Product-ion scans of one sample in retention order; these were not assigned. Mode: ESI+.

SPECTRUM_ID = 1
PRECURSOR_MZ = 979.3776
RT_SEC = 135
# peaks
171.0307:8
171.9367:8
185.0801:24
232.0723:9
258.0639:9
280.9850:8
287.0831:8
317.1289:8
322.0929:9
347.1282:14
348.1472:8
369.0744:8
481.1518:8
501.1584:100
502.1623:23
543.2021:10
677.9057:9
922.0103:11

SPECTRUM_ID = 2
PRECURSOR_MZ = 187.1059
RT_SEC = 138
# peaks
95.0821:13
99.0365:8
108.0202:8
110.0363:8
121.0276:7
123.0804:57
125.0594:30
138.9913:7
139.0401:9
151.0757:16
153.0535:100
154.0604:48
155.0706:13
163.9389:8
169.0870:27
170.0568:14
175.0742:7
185.0811:59

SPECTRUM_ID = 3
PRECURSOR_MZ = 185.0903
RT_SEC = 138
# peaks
95.0483:5
99.0068:5
110.0340:5
111.0430:7
113.0257:5
123.0393:6
123.0804:33
125.0590:19
139.0381:7
151.0756:41
153.0538:100
154.0605:37
155.0676:7
165.0942:6
167.1104:5
169.0873:18
170.0571:15
183.1000:8

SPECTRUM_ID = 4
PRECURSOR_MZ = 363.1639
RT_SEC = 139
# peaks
101.0409:8
106.0394:8
123.0456:16
152.0787:9
163.0771:17
167.0449:7
167.0706:100
182.0797:8
184.0515:10
187.0794:9
193.0545:9
207.0936:8
211.0652:7
274.1123:8
301.1133:11
313.1083:21
333.1317:19
345.1338:8

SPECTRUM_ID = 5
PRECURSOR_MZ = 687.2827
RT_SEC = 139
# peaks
125.0543:8
185.0818:16
191.0679:8
243.0170:8
273.0435:8
324.0333:8
337.1090:15
384.0701:8
386.0246:7
396.1170:9
498.1440:19
501.1576:100
502.1602:34
503.1573:12
613.1380:9
631.1037:8
681.6794:9
684.9849:7

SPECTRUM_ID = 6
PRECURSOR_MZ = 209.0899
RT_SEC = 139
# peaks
105.0366:51
117.0881:49
121.0636:86
123.0820:63
149.0579:100
149.1313:56
150.0602:51
161.0609:79
165.1173:53
166.0340:51
166.0699:53
177.0023:56
178.0301:53
191.1119:58
194.0577:84
199.0590:56
200.0307:51
207.0993:88

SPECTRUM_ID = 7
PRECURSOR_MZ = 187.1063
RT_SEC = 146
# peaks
95.0843:21
110.0671:9
113.1018:8
117.0300:9
123.0802:100
123.1010:7
124.0824:6
138.0598:7
141.0909:30
142.0999:7
143.0353:6
145.9268:7
151.0768:46
153.0870:6
162.0059:6
163.9399:12
166.0559:8
169.0856:15

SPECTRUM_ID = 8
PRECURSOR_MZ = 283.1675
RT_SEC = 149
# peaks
95.0530:26
108.0842:25
114.0956:28
121.1019:35
143.0662:41
159.1189:28
161.0962:25
165.0874:27
185.0968:29
209.0810:53
223.0215:29
227.0538:27
231.1343:28
251.0838:28
261.2805:29
265.1429:92
281.0983:58
281.1346:100

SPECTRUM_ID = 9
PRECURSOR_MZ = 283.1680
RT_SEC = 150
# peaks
112.0808:31
125.0965:22
139.0709:22
147.0747:22
197.0668:24
206.0734:25
209.0925:25
227.0739:38
236.0783:38
246.1199:22
247.1335:33
251.0833:100
252.0914:22
260.0926:24
265.1398:42
268.0793:23
281.0963:24
281.1344:97

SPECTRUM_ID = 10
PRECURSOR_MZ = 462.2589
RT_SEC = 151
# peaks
127.0364:7
145.0475:12
145.0961:8
151.0849:9
160.1262:11
175.0741:13
205.0529:7
225.1137:7
235.1322:7
247.1319:26
265.1433:100
266.1440:23
283.1479:14
317.1346:8
341.1273:8
342.1010:7
401.0706:7
405.8908:8

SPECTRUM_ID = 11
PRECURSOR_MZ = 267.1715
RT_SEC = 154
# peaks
95.0432:39
109.0620:41
133.0440:59
150.0553:51
151.0774:41
164.1105:41
193.0599:45
193.0875:43
194.1138:39
199.0729:49
210.1229:47
227.0417:41
237.1056:39
249.1044:61
249.1452:39
252.1227:41
265.0999:59
265.1396:100

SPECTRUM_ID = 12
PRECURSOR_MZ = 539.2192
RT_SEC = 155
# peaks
137.0610:72
173.0515:44
181.0475:86
205.0470:46
265.1378:44
267.1196:44
267.1634:46
283.1485:100
321.1406:46
329.0807:46
331.0710:46
341.0682:54
344.1668:48
347.1521:70
365.1419:46
375.0064:46
499.3309:54
507.5056:46

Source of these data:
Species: Homo sapiens
MS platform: maXis
Preparation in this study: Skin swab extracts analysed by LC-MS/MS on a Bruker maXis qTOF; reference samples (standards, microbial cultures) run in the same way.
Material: skin swab
Dataset: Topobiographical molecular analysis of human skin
